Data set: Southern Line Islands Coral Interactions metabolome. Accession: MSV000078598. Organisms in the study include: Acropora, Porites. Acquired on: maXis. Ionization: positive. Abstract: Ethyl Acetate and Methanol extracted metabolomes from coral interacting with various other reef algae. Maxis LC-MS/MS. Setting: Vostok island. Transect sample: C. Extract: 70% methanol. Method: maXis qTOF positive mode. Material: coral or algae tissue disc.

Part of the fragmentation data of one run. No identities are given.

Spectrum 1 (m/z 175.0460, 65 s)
108.986,43
116.978,24
121.001,42
123.000,45
132.105,43
133.984,59
139.010,93
141.018,67
151.017,84
157.028,64
158.027,30
159.017,23
159.043,53
175.044,100

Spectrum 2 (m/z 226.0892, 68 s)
87.111,34
98.999,34
101.985,36
105.001,19
113.914,4
118.978,24
119.015,34
121.002,100
123.010,37
129.017,29
139.018,29
141.013,23
144.005,36
146.037,27
149.008,30
157.042,28
160.970,22
163.010,37
167.028,31
172.164,24
175.057,44
176.038,28
180.104,9
185.045,22
194.013,25
207.077,27
217.963,24

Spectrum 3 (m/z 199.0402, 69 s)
101.991,30
107.038,29
116.977,61
121.005,53
123.005,36
129.019,27
139.012,100
139.058,10
141.012,40
157.023,58
158.027,38
159.021,31
161.031,24
175.055,42
193.066,34
194.988,29
196.888,17

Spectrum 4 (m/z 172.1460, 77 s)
65.030,50
71.940,42
114.137,41
116.976,36
117.037,48
117.977,43
118.987,56
121.002,91
127.021,38
134.996,85
139.014,51
153.017,100
157.029,47

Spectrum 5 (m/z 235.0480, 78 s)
97.038,52
104.998,30
118.014,33
119.977,29
125.017,32
134.996,42
136.051,35
139.058,22
154.994,62
155.971,32
157.005,53
157.060,22
159.001,38
161.198,27
162.020,35
162.124,38
167.032,28
168.024,34
170.996,26
171.035,32
172.203,32
177.199,34
180.990,31
182.985,22
185.048,32
187.000,31
189.121,32
195.032,100
196.989,29
199.015,32
203.024,35
208.149,31
217.030,34
227.039,22
233.284,27
235.049,52

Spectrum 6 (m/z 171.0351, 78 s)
112.054,70
113.986,76
116.981,76
117.015,20
125.026,74
130.066,56
134.027,81
134.998,44
150.077,63
153.015,78
156.118,100
171.035,80

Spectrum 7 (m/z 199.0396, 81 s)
96.977,19
114.996,25
116.985,23
117.026,24
118.005,20
121.008,27
122.998,55
134.997,18
135.998,16
139.011,22
139.996,19
141.014,17
147.124,18
154.852,3
157.023,100
158.034,22
159.037,9
169.034,16
175.049,17
177.030,24
177.059,19

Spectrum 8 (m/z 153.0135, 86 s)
49.951,41
110.053,32
110.128,43
116.976,100
117.019,52
117.975,15
118.978,43
119.037,39

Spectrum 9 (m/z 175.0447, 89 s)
87.974,35
88.990,47
91.089,27
92.945,36
101.992,28
109.036,41
109.074,5
118.965,25
120.978,30
121.148,33
123.000,19
128.157,25
134.030,29
135.138,33
139.009,73
140.008,26
140.930,23
141.008,29
141.011,28
141.021,33
142.022,45
143.048,40
149.021,29
157.024,100
159.152,24
171.035,33
175.047,92

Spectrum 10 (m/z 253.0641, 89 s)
63.914,27
118.008,30
134.948,11
137.033,32
147.030,42
153.165,29
158.039,21
163.073,41
165.049,20
165.093,25
166.009,28
173.997,14
177.984,28
183.014,42
191.072,20
199.012,100
199.165,9
201.012,33
207.018,25
209.006,23
210.014,21
216.889,14
217.026,47
218.972,22
219.031,26
234.901,27
235.038,32
236.028,27
236.959,31
237.048,27
240.931,12
249.100,9

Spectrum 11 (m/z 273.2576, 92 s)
98.078,27
104.996,17
107.126,42
134.995,46
149.950,36
158.172,44
184.185,53
185.050,53
197.000,100
199.011,92
211.205,32
220.046,39
227.030,41
235.072,42
245.042,32
253.061,39
255.226,23
263.073,74
270.030,39

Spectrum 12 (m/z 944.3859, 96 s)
581.080,36
720.981,37
815.134,34
826.963,19
890.853,31
944.385,100
